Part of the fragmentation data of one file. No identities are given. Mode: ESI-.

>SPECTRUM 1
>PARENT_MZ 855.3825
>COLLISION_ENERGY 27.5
# m/z	интенсивность
65.002	27.7
83.013	12.8
107.013	35.0
119.049	30.7
135.044	15.4
151.003	100.0
177.018	6.9
271.062	39.0
735.324	6.2
855.383	55.4
END

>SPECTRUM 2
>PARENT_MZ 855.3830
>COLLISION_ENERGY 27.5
# m/z	интенсивность
65.002	22.2
83.013	10.1
107.013	31.3
119.050	38.7
125.024	10.2
151.003	100.0
177.019	8.5
271.062	42.7
735.325	7.9
855.382	74.6
END

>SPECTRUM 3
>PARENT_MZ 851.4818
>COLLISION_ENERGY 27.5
# m/z	интенсивность
59.013	9.9
61.987	23.0
71.013	22.7
73.028	4.3
75.008	12.8
85.029	18.7
89.023	4.6
99.008	13.3
113.024	7.0
851.483	100.0
END

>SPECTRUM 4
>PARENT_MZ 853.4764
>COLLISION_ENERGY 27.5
# m/z	интенсивность
91.054	5.0
109.029	26.4
121.029	7.3
135.044	39.5
147.045	10.6
217.123	5.8
277.218	7.9
281.083	4.3
339.161	100.0
340.164	9.7
END

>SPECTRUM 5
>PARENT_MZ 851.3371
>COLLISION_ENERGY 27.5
# m/z	интенсивность
59.013	44.7
161.024	13.6
176.047	10.8
179.035	22.5
191.071	5.7
194.058	34.4
195.066	16.6
209.082	100.0
419.172	19.4
629.261	18.0
END

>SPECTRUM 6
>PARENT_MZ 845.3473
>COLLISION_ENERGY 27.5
# m/z	интенсивность
59.013	19.8
71.013	15.4
83.013	100.0
101.023	17.5
125.024	21.5
245.067	20.7
269.046	41.2
431.099	13.6
455.230	23.2
473.110	13.2
END

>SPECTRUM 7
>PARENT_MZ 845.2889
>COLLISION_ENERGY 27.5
# m/z	интенсивность
136.016	47.4
151.039	69.8
166.027	34.8
181.050	49.1
357.098	11.5
357.135	30.6
372.123	13.2
387.146	100.0
545.132	22.7
597.235	61.0
END

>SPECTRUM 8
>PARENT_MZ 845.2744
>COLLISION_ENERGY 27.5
# m/z	интенсивность
71.013	15.9
83.013	100.0
101.023	28.8
113.024	12.4
125.024	23.3
179.035	16.1
194.058	19.7
209.082	38.0
245.067	55.2
371.099	16.9
END

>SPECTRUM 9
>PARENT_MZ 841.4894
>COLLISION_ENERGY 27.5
# m/z	интенсивность
120.879	31.0
253.094	34.2
277.217	92.8
309.207	84.7
313.939	29.4
338.237	30.8
362.071	32.2
413.178	30.0
763.505	38.0
841.487	100.0
END

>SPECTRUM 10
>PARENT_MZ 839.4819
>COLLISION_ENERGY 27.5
# m/z	интенсивность
59.013	13.3
61.987	5.8
71.013	20.1
85.028	7.8
101.024	15.1
113.024	7.3
455.354	19.9
617.408	17.3
779.460	100.0
780.464	19.9
END

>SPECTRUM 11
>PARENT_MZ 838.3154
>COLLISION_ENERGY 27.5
# m/z	интенсивность
59.013	6.7
61.987	100.0
193.087	2.6
END

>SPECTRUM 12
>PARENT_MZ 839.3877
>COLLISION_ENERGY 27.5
# m/z	интенсивность
65.002	22.4
83.013	9.9
107.013	31.1
119.049	37.3
125.024	6.0
151.003	100.0
177.019	8.8
271.062	37.5
719.330	9.8
839.387	56.3
END

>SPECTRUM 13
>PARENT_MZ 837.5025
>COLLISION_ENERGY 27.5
# m/z	интенсивность
59.013	3.9
101.023	3.4
195.139	12.9
221.155	7.9
223.134	4.9
253.093	23.1
291.197	29.2
309.208	100.0
310.211	7.6
545.298	3.8
END

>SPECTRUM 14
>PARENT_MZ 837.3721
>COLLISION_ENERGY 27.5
# m/z	интенсивность
107.013	2.2
117.034	4.1
201.113	2.0
268.038	12.2
269.046	100.0
270.049	7.3
837.372	32.9
END

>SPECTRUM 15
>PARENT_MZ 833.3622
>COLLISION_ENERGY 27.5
# m/z	интенсивность
117.034	12.2
307.061	7.3
335.057	29.1
365.067	6.2
425.089	65.1
426.091	6.1
455.099	7.2
545.131	100.0
546.135	9.9
833.362	8.7
END

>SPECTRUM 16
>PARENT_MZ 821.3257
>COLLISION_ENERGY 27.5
# m/z	интенсивность
59.013	39.9
61.987	5.0
71.013	4.8
125.024	9.2
146.037	35.9
161.060	12.9
164.047	24.8
179.071	100.0
389.161	28.0
599.251	25.8
END

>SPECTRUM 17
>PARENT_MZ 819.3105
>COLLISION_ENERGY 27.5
# m/z	интенсивность
59.013	43.5
323.093	11.6
327.088	23.9
339.088	33.2
342.112	28.0
354.112	22.6
357.135	84.3
369.135	78.4
597.235	100.0
598.238	19.3
END

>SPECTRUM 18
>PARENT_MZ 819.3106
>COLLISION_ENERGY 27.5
# m/z	интенсивность
123.044	44.8
125.024	34.8
151.003	81.1
167.035	100.0
283.135	25.5
343.156	48.6
475.147	38.2
775.283	25.4
801.300	26.1
819.309	35.9
END

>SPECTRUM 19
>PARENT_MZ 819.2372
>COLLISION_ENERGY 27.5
# m/z	интенсивность
59.013	93.2
71.013	80.3
73.028	36.9
89.023	29.4
101.023	45.6
165.055	33.8
391.120	42.4
553.173	58.9
571.183	66.5
613.194	100.0
END

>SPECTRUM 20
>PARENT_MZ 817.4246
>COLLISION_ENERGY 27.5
# m/z	интенсивность
59.013	31.5
61.987	15.9
71.013	26.5
101.023	14.6
137.060	61.7
165.055	57.8
475.308	12.9
493.318	39.1
655.352	12.0
817.428	100.0
END

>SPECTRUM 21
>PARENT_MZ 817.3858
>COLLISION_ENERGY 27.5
# m/z	интенсивность
59.013	100.0
101.024	2.4
141.016	60.9
277.218	6.9
359.221	5.2
397.136	12.9
415.145	2.5
419.118	3.0
437.129	4.8
697.342	3.9
END

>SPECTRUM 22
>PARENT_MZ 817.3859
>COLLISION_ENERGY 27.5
# m/z	интенсивность
59.013	100.0
61.987	9.8
71.013	2.4
89.023	2.0
141.016	56.2
277.218	5.5
359.221	3.8
397.136	10.0
437.129	3.4
697.347	2.5
END

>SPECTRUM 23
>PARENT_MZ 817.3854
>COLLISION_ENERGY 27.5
# m/z	интенсивность
59.013	100.0
61.987	3.1
71.013	2.8
141.016	57.9
277.218	6.7
359.221	4.4
397.136	10.3
415.146	2.6
437.128	4.2
697.342	3.3
END

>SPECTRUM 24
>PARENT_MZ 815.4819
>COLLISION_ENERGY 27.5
# m/z	интенсивность
59.013	3.7
78.958	3.7
83.049	4.0
209.118	100.0
210.122	5.4
227.129	11.6
253.093	6.9
277.218	61.8
278.221	5.4
445.210	3.9
END

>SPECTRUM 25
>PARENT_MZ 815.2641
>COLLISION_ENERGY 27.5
# m/z	интенсивность
57.033	21.9
59.013	26.6
71.013	33.0
83.013	45.4
85.028	20.2
101.023	32.6
113.024	25.0
125.024	29.8
383.135	35.4
401.146	100.0
END

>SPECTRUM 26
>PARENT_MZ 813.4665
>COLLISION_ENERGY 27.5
# m/z	интенсивность
59.013	33.9
61.987	12.1
71.013	47.8
73.028	8.9
85.028	19.0
87.008	9.3
89.023	17.7
101.023	22.6
113.024	18.8
813.467	100.0
END

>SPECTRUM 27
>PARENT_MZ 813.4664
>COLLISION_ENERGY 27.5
# m/z	интенсивность
59.013	17.1
71.013	24.7
85.028	11.9
89.023	7.7
101.023	16.8
113.024	12.8
161.045	6.2
265.181	11.4
267.197	8.5
813.466	100.0
END

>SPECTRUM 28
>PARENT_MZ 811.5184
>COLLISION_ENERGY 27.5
# m/z	интенсивность
109.029	10.6
121.029	2.2
135.044	18.6
147.044	3.4
217.123	2.2
339.161	51.9
340.164	5.7
471.349	100.0
472.352	14.5
END

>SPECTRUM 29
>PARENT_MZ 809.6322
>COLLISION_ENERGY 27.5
# m/z	интенсивность
455.354	100.0
456.358	14.2
END

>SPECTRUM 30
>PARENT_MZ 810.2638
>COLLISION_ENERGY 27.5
# m/z	интенсивность
65.002	23.0
107.013	28.7
119.049	63.9
125.024	27.6
145.029	39.4
151.003	100.0
230.082	16.6
271.062	50.6
579.173	65.4
810.262	41.4
END

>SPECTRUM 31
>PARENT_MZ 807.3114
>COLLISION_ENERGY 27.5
# m/z	интенсивность
151.003	16.6
166.027	45.3
175.040	25.9
181.050	100.0
190.063	21.1
193.050	8.7
205.087	21.8
208.074	8.4
223.098	23.6
615.246	9.3
END

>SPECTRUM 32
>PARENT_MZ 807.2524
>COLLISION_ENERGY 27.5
# m/z	интенсивность
59.013	9.2
117.034	16.3
173.024	8.5
307.061	9.5
335.057	37.8
425.089	84.5
426.092	9.4
545.131	100.0
546.134	13.0
563.142	10.1
END

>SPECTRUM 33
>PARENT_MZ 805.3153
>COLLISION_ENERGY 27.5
# m/z	интенсивность
59.013	5.3
137.024	8.3
139.039	3.8
181.050	7.0
195.066	11.0
391.141	6.4
406.164	21.1
421.188	100.0
422.191	9.9
583.240	9.8
END

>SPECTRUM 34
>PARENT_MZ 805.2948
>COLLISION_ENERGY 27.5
# m/z	интенсивность
65.002	19.6
123.044	42.6
125.024	63.8
151.003	72.3
167.035	100.0
283.135	51.2
311.130	24.9
329.140	57.6
371.151	19.2
805.292	83.3
END

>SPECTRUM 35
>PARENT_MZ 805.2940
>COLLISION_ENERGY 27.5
# m/z	интенсивность
107.013	23.3
123.044	39.8
125.024	62.8
151.003	79.8
167.034	100.0
283.134	56.1
311.129	23.7
329.140	59.0
371.150	24.1
805.290	82.9
END

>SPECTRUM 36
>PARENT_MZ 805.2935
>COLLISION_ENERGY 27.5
# m/z	интенсивность
96.959	18.9
107.013	22.5
125.024	25.2
151.003	71.2
257.155	34.7
285.042	30.3
299.166	28.9
317.176	24.6
345.171	37.2
805.294	100.0
END

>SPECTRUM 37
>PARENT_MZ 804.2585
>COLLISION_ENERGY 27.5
# m/z	интенсивность
61.987	100.0
181.050	2.8
417.156	2.1
418.160	3.6
419.162	3.2
END

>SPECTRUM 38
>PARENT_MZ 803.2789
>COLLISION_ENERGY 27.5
# m/z	интенсивность
267.067	3.9
391.156	2.9
419.151	100.0
420.154	11.1
581.204	39.6
582.207	5.8
END

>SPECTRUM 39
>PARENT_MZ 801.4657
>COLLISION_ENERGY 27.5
# m/z	интенсивность
59.013	25.8
61.987	27.0
71.013	25.5
73.028	7.4
85.028	13.9
101.024	15.0
113.023	8.9
137.060	6.2
165.055	8.1
801.466	100.0
END

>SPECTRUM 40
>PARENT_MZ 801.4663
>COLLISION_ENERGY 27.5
# m/z	интенсивность
59.013	5.9
61.987	52.6
201.113	41.6
209.118	90.6
227.129	12.4
235.082	7.0
253.093	14.4
277.218	100.0
278.220	9.6
739.429	11.5
END

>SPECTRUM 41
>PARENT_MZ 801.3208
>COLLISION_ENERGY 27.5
# m/z	интенсивность
57.033	9.3
59.013	23.5
71.013	14.4
83.013	100.0
101.023	17.7
113.024	8.8
125.024	19.2
161.045	10.3
245.067	19.5
471.224	16.6
END

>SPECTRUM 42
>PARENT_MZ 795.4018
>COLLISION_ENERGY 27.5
# m/z	интенсивность
59.013	100.0
141.016	62.7
255.234	4.9
337.237	3.5
397.135	9.7
415.147	2.0
437.128	3.4
675.358	3.6
END

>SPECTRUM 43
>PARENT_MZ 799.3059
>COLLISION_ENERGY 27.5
# m/z	интенсивность
59.013	32.9
71.013	25.0
83.013	100.0
101.023	24.3
113.024	16.4
125.024	20.3
153.092	26.6
245.067	27.6
385.188	31.3
469.209	25.3
END

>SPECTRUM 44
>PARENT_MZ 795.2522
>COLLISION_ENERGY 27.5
# m/z	интенсивность
59.013	8.7
71.013	6.8
190.027	13.3
205.050	12.1
313.072	7.5
325.072	8.4
355.083	8.6
411.109	11.7
425.126	7.8
795.252	100.0
END

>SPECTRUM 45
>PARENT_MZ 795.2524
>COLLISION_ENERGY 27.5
# m/z	интенсивность
190.027	14.9
205.051	12.0
295.061	9.6
313.072	12.6
325.073	7.6
341.067	10.7
342.075	7.3
355.083	22.1
411.110	10.2
795.252	100.0
END

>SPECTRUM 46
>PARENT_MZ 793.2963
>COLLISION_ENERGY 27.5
# m/z	интенсивность
73.028	4.8
99.008	2.1
99.925	8.8
116.928	100.0
117.019	9.8
117.928	4.1
END

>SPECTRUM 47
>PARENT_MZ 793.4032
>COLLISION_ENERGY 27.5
# m/z	интенсивность
59.013	12.0
71.013	18.0
75.008	5.4
85.028	9.2
89.023	5.3
99.008	13.8
113.024	5.9
485.328	6.0
643.350	5.9
793.404	100.0
END

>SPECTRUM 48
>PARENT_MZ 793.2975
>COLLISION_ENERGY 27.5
# m/z	интенсивность
73.028	2.9
99.925	9.3
116.928	100.0
116.972	5.8
117.018	5.8
117.928	4.5
END

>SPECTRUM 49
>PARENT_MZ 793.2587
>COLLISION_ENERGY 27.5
# m/z	интенсивность
59.013	34.8
71.013	23.1
89.023	17.5
101.024	14.0
113.024	7.7
376.096	6.8
391.120	19.0
487.344	6.8
571.183	100.0
572.187	17.1
END

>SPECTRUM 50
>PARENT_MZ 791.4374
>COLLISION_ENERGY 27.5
# m/z	интенсивность
59.013	26.9
61.987	17.2
121.089	13.9
179.056	17.5
209.118	84.9
253.092	21.6
277.217	100.0
791.428	20.3
END

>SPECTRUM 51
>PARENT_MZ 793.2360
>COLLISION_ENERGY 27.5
# m/z	интенсивность
59.013	12.5
175.003	11.2
190.027	30.6
205.051	28.4
367.106	15.8
381.099	11.5
409.094	16.5
423.109	12.3
425.126	12.7
793.236	100.0
END

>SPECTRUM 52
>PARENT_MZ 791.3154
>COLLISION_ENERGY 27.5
# m/z	интенсивность
175.040	18.3
180.043	13.2
190.063	25.7
191.071	18.8
193.050	13.4
194.058	13.4
205.087	25.2
389.161	100.0
419.172	15.2
629.262	49.1
END

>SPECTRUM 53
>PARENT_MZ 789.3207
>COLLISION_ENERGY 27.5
# m/z	интенсивность
59.013	19.3
123.008	4.1
137.024	8.4
153.055	4.8
181.014	6.3
182.022	4.8
197.045	18.3
239.056	4.5
567.246	100.0
568.249	13.4
END

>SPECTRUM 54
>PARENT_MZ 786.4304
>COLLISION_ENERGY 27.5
# m/z	интенсивность
61.987	100.0
END

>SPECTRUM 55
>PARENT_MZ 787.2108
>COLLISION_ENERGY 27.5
# m/z	интенсивность
57.033	12.8
83.013	4.6
125.024	100.0
150.032	4.8
161.024	19.2
165.055	5.7
195.066	5.1
287.057	72.8
288.060	5.8
517.100	13.4
END

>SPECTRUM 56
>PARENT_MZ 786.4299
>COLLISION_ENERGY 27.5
# m/z	интенсивность
61.987	100.0
END

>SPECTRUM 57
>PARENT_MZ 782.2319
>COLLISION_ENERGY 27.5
# m/z	интенсивность
59.013	12.0
61.987	9.9
71.013	10.5
148.040	15.9
166.051	28.8
355.083	12.7
411.109	13.5
427.140	10.9
589.194	11.3
782.231	100.0
END

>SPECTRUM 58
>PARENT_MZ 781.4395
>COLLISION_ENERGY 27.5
# m/z	интенсивность
59.013	62.8
71.013	63.7
73.028	16.6
85.028	32.3
88.987	16.6
101.023	41.2
113.024	26.3
161.045	16.7
739.429	21.8
781.440	100.0
END

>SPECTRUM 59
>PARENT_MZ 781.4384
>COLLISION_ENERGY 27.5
# m/z	интенсивность
59.013	64.3
71.013	58.4
73.028	15.8
83.013	13.3
85.028	31.3
101.023	42.0
113.024	26.6
161.045	15.5
739.429	21.5
781.440	100.0
END

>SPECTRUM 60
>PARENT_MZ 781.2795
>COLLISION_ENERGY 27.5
# m/z	интенсивность
57.033	21.9
59.013	32.4
71.013	28.7
83.013	40.1
101.023	31.8
113.024	21.2
125.024	27.2
235.119	26.5
349.151	35.2
367.162	100.0
END

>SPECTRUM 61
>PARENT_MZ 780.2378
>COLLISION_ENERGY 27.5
# m/z	интенсивность
57.033	39.1
61.987	57.8
395.115	19.6
396.122	67.5
410.138	16.5
411.146	100.0
573.200	58.4
615.209	67.4
717.242	72.5
718.244	16.3
END

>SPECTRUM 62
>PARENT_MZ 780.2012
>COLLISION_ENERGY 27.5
# m/z	интенсивность
116.050	2.9
160.040	100.0
161.043	4.9
204.030	3.7
322.094	2.5
366.084	3.6
780.201	11.2
END

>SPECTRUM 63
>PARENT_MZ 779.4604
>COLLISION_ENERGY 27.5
# m/z	интенсивность
59.013	17.3
71.013	21.8
75.008	12.8
85.028	11.8
89.023	7.5
95.013	4.0
99.008	10.4
101.023	10.4
113.023	9.8
779.460	100.0
END

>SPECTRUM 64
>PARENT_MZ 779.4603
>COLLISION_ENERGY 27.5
# m/z	интенсивность
59.013	21.6
71.013	24.5
75.008	12.4
85.028	9.2
89.023	10.6
95.013	4.4
99.008	10.2
101.023	13.3
113.024	8.2
779.460	100.0
END

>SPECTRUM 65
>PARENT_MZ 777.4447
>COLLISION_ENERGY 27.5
# m/z	интенсивность
59.013	16.2
61.987	5.5
71.013	19.5
75.008	12.1
85.028	14.5
89.023	6.8
99.008	10.0
101.023	11.3
113.024	12.2
777.445	100.0
END

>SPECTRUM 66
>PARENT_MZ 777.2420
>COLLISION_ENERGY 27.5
# m/z	интенсивность
61.987	9.8
175.004	15.6
190.027	42.4
205.051	42.8
365.103	13.7
367.104	21.2
393.099	13.7
394.106	19.6
409.130	17.7
777.242	100.0
END

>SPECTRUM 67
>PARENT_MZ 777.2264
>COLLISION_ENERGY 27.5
# m/z	интенсивность
408.122	27.2
409.130	23.8
424.117	13.0
439.141	100.0
440.144	14.3
529.173	69.3
643.205	58.9
644.208	10.8
687.268	10.1
733.237	20.0
END

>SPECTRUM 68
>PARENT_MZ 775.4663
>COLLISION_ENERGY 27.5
# m/z	интенсивность
79.956	2.6
96.959	100.0
END

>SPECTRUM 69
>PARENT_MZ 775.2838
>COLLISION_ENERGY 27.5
# m/z	интенсивность
337.109	18.7
351.123	5.3
365.104	12.0
379.119	19.4
380.127	11.1
407.153	5.8
435.146	20.4
449.161	8.4
450.168	7.5
775.283	100.0
END

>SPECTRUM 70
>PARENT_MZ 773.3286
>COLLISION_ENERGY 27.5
# m/z	интенсивность
79.956	3.0
96.959	100.0
END

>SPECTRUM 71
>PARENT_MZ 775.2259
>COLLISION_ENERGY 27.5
# m/z	интенсивность
59.013	7.2
61.987	6.7
117.034	14.5
307.062	8.3
335.057	36.8
365.067	7.7
425.089	80.8
426.093	7.6
545.131	100.0
546.135	11.0
END

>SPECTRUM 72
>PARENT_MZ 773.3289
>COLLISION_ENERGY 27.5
# m/z	интенсивность
79.956	2.9
96.959	100.0
END

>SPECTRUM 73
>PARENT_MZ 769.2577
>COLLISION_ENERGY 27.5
# m/z	интенсивность
108.021	60.7
109.029	27.5
152.011	77.5
153.019	34.2
177.019	29.7
315.073	100.0
339.073	33.2
383.063	33.0
401.073	21.2
769.258	18.4
END

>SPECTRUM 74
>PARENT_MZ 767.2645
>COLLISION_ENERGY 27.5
# m/z	интенсивность
57.033	17.3
59.013	26.7
71.013	24.7
83.013	33.2
101.023	26.4
113.024	16.8
125.024	23.5
221.103	28.0
335.135	36.5
353.146	100.0
END

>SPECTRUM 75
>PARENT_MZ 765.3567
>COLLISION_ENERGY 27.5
# m/z	интенсивность
60.992	16.9
87.008	2.5
88.003	3.1
88.987	100.0
89.023	11.3
END

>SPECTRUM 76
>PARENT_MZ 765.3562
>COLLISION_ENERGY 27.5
# m/z	интенсивность
60.992	16.8
87.008	3.9
88.003	4.0
88.987	100.0
89.023	26.5
END

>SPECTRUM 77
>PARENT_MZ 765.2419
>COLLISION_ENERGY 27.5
# m/z	интенсивность
59.013	9.7
61.987	8.0
160.016	13.8
175.040	17.8
295.062	8.2
313.072	9.2
341.067	9.0
355.083	19.7
411.109	9.4
765.241	100.0
END

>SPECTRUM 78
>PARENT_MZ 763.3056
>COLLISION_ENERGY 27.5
# m/z	интенсивность
71.013	5.1
85.028	4.3
108.021	36.1
109.029	32.3
152.011	32.6
153.019	100.0
315.073	61.1
541.230	54.7
542.234	7.5
703.283	9.9
END

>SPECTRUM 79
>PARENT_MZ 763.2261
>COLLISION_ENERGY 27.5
# m/z	интенсивность
149.024	4.0
175.003	5.5
190.027	15.0
205.050	17.4
223.061	4.0
367.104	42.1
377.104	5.2
395.114	100.0
396.118	10.9
763.225	10.8
END

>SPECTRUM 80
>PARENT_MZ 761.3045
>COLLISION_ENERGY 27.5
# m/z	интенсивность
175.039	12.1
180.042	13.1
190.063	19.0
191.071	14.0
205.087	20.0
208.074	11.9
359.151	100.0
360.154	11.5
389.161	13.1
599.251	48.4
END

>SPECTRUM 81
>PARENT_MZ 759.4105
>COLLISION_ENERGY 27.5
# m/z	интенсивность
71.008	3.9
71.013	4.2
209.118	69.0
227.129	16.5
235.082	7.6
253.093	7.7
277.218	100.0
278.221	6.9
513.308	4.7
759.411	30.8
END

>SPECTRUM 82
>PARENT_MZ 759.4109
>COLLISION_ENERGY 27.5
# m/z	интенсивность
61.987	7.3
78.958	7.9
152.996	6.9
209.118	100.0
210.121	6.6
227.129	20.1
253.094	8.3
277.218	55.2
445.209	8.3
759.415	27.8
END

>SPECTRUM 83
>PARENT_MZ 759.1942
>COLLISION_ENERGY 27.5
# m/z	интенсивность
59.013	14.1
93.034	18.5
117.034	17.8
335.057	43.7
425.089	90.8
426.093	10.4
435.146	12.4
545.131	100.0
546.135	14.4
715.388	11.3
END

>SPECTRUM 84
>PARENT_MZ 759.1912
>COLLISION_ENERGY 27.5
# m/z	интенсивность
59.013	15.3
93.034	55.2
117.034	19.6
125.024	11.5
213.056	49.6
335.057	29.6
425.089	99.3
545.131	100.0
546.135	12.7
715.392	14.8
END

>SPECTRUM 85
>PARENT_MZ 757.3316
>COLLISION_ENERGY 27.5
# m/z	интенсивность
59.013	11.8
71.013	8.8
85.028	6.0
101.023	6.2
108.021	56.8
109.029	9.8
152.011	100.0
153.018	6.5
429.104	8.4
757.331	96.3
END

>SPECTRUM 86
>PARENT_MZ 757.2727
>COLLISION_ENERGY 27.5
# m/z	интенсивность
57.033	52.6
209.118	22.6
337.109	19.8
365.103	14.7
436.153	70.5
451.177	100.0
613.230	55.5
655.241	71.3
656.245	14.7
757.272	42.7
END

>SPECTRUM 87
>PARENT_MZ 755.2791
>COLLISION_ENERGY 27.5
# m/z	интенсивность
108.021	59.2
109.029	28.1
152.011	69.6
153.019	34.1
177.019	27.7
315.073	100.0
339.073	44.9
383.063	50.4
401.073	26.8
755.281	16.9
END

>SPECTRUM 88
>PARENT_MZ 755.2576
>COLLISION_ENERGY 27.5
# m/z	интенсивность
57.033	45.3
59.013	5.0
99.044	30.3
101.023	11.1
125.024	21.8
377.103	7.3
418.142	6.4
434.138	15.7
449.161	100.0
450.165	13.0
END

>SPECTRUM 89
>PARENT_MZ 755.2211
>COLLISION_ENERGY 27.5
# m/z	интенсивность
137.024	11.9
190.027	13.7
205.050	12.0
325.073	11.9
343.083	19.7
371.078	22.2
372.085	11.8
385.094	18.8
386.101	8.9
755.220	100.0
END

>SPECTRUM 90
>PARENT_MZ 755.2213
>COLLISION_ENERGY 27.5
# m/z	интенсивность
65.002	22.9
96.959	21.1
107.013	33.1
119.049	42.1
151.003	100.0
160.016	23.7
175.040	28.1
271.062	35.4
635.163	20.8
755.220	85.5
END

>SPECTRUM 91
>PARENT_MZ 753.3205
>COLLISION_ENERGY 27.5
# m/z	интенсивность
59.013	57.8
71.013	58.7
89.023	28.7
101.023	45.8
113.024	28.4
161.045	27.5
237.098	47.5
285.041	39.4
305.088	100.0
455.193	85.4
END

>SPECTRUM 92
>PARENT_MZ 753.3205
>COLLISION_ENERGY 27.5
# m/z	интенсивность
59.013	56.3
71.013	57.3
89.023	28.6
101.023	45.3
113.024	28.5
161.045	26.4
237.098	52.4
285.041	54.4
305.088	100.0
455.193	87.0
END

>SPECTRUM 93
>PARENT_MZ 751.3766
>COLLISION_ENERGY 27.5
# m/z	интенсивность
59.013	63.9
61.987	80.0
71.013	42.5
89.023	25.6
125.024	33.2
235.171	34.5
275.202	41.9
293.213	100.0
397.136	77.5
415.147	45.8
END

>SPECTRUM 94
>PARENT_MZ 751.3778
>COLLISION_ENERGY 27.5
# m/z	интенсивность
59.013	38.1
61.987	68.2
71.013	32.1
89.023	23.9
101.023	27.8
113.024	12.3
125.024	11.8
293.213	90.0
397.136	100.0
415.147	47.1
END

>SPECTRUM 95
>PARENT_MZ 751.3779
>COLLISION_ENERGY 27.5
# m/z	интенсивность
59.013	41.5
71.013	35.7
89.023	27.1
101.023	25.1
113.024	12.5
235.170	16.9
275.202	18.8
293.213	78.2
397.136	100.0
415.147	39.3
END

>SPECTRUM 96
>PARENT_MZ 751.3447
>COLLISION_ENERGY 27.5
# m/z	интенсивность
78.958	4.6
79.956	3.2
96.959	100.0
END

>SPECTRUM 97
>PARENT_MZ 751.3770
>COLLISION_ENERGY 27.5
# m/z	интенсивность
72.992	3.7
75.008	100.0
277.218	3.1
397.136	6.4
END

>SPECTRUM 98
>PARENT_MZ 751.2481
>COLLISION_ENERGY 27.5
# m/z	интенсивность
59.013	23.9
61.987	36.7
109.029	25.6
135.044	69.7
151.003	19.1
205.087	26.1
219.103	31.0
341.140	98.6
503.193	100.0
594.160	30.7
END

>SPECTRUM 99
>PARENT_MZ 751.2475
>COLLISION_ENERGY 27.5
# m/z	интенсивность
59.013	5.5
323.092	26.1
337.109	5.7
351.088	23.0
365.104	16.6
366.111	22.3
529.172	100.0
530.176	13.4
691.225	19.4
751.245	12.3
END

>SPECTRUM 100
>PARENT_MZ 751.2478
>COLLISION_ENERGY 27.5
# m/z	интенсивность
59.013	15.5
61.987	15.4
107.013	16.0
135.045	16.5
151.003	54.4
285.041	40.6
383.114	16.0
593.153	24.0
594.160	100.0
691.225	36.9
END

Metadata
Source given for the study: Ormosia hosiei
MS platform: Q Exactive
Title: Reference metabolome of Ormosia hosiei, several tissues, redundant spectra removed
